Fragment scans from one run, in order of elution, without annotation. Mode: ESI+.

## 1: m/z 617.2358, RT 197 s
strong (>30%): 485.7040 276.1353 213.1587 185.1651 166.0879
medium (5-30%): 614.3406 568.7546 294.1426 277.1164 120.0835

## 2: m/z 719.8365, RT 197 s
strong (>30%): 719.8354 661.8045 652.7952 652.2913 595.7518 231.1692 216.1385
medium (5-30%): 717.3834 643.7769 442.2317

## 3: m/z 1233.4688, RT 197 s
strong (>30%): 1233.4640
medium (5-30%): 819.2526
weak (<5%): 1229.8522 1136.4905 1135.4800 940.3221 903.4171 526.3114 495.1758 251.1511

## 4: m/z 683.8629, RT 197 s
strong (>30%): 683.8652
medium (5-30%): 682.3595 675.3562 674.3808 622.0315 618.3013 567.2397 440.1469 229.1538 187.1117

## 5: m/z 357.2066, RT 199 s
strong (>30%): 209.1045 201.1230 129.1049 124.0890 120.0833 110.0735 86.1011 84.0837
medium (5-30%): 136.0779 132.1068

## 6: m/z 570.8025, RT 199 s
strong (>30%): 229.1561
medium (5-30%): 508.7702 508.2674 278.1225 257.1160 245.0785 202.0818 145.0631 131.0822 129.1053

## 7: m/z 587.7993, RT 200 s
strong (>30%): 586.2896 585.2856
medium (5-30%): 578.2944 541.2498 387.1356 358.1586 357.1729 243.1339 229.1520 201.1331

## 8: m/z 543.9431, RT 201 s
strong (>30%): 542.2693 541.2625 405.8719 205.0962 188.0732 133.0879
medium (5-30%): 396.8725 189.0776 129.1021 120.0828

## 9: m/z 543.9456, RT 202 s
strong (>30%): 542.2665 541.2621 405.8713 188.0730
medium (5-30%): 542.3137 406.2027 302.1414 205.0983 189.0769 133.0886

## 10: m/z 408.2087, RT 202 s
strong (>30%): 188.0713
medium (5-30%): 367.1989 367.1307 358.6808 265.0987 255.1107 226.1200 157.1361 146.0596 120.0836

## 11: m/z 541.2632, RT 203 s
strong (>30%): 541.2593 188.0727
medium (5-30%): 406.2022 405.8740 267.1363 205.0972 183.1535 159.0952 136.0754 86.0981

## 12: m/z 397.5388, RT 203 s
strong (>30%): 333.1831 294.1687 260.1431 188.0709 159.0939 146.0623 110.0735
medium (5-30%): 324.6641 170.0593 120.0838

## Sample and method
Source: Homo sapiens
Instrument: maXis
Clinical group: cystic fibrosis
Extract: ethyl acetate and methanol
Method: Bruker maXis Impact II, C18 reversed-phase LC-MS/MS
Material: sputum
Data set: Longitudinal CF Sputum Samples
